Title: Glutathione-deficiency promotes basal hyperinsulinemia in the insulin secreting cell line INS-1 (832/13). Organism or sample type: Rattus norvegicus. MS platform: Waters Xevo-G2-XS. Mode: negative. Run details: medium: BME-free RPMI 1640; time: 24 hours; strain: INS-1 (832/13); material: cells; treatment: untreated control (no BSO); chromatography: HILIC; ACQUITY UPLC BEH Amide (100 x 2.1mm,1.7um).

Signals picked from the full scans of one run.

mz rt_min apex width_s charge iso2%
482.964 7.93 4.2e6 3 1 5
845.386 7.93 1.5e5 2 3 -
238.891 7.93 1.0e5 2 - -
483.180 7.94 6.7e5 2 - -
402.996 7.94 4.6e5 3 1 2
483.293 7.94 1.7e5 2 - -
483.468 7.94 1.5e5 3 - -
524.917 7.94 1.1e5 2 1 6
464.951 7.94 8.0e4 2 - -
484.558 7.94 7.5e4 2 - -
503.972 7.94 2.6e5 3 - -
384.985 7.94 1.3e5 2 1 -
256.903 7.94 7.5e4 3 - -
620.022 7.95 1.2e5 2 1 3
298.912 7.96 1.7e5 2 1 -
611.147 7.98 3.8e6 3 1 19
305.067 7.98 7.3e5 2 2 -
611.395 7.98 3.7e5 2 1 -
306.070 7.98 1.1e5 2 - -
611.714 7.98 8.9e4 2 1 -
1097.489 7.99 1.1e5 2 2 -
307.152 8.01 1.6e5 3 - -
294.082 8.01 9.0e4 13 1 -
481.975 8.01 4.7e5 2 - -
145.098 8.02 1.5e6 3 1 -
535.084 8.02 4.7e5 2 2 -
1071.180 8.02 9.1e4 2 1 15
449.106 8.03 1.2e6 2 1 2
431.093 8.03 9.6e4 2 1 3
773.199 8.04 1.1e6 2 1 11
521.983 8.04 3.3e5 2 1 2
352.965 8.04 1.0e5 2 1 2
136.963 8.08 3.6e5 3 1 1
191.018 8.28 2.9e5 28 1 -
294.082 8.33 7.2e4 50 - -
172.958 9.48 2.3e5 56 - -
232.925 9.55 8.9e4 47 - -
154.946 9.55 8.3e4 60 - -
339.200 9.71 4.4e5 10 1 -
311.169 9.71 1.1e5 11 1 -
325.183 9.71 8.5e5 11 1 4
172.958 10.08 1.5e5 15 - -
94.979 10.08 4.8e5 29 - -
76.969 10.08 2.1e5 25 - -
119.015 10.09 1.1e5 33 1 3
196.993 10.09 1.0e5 19 1 7
237.090 10.31 7.3e4 49 1 -
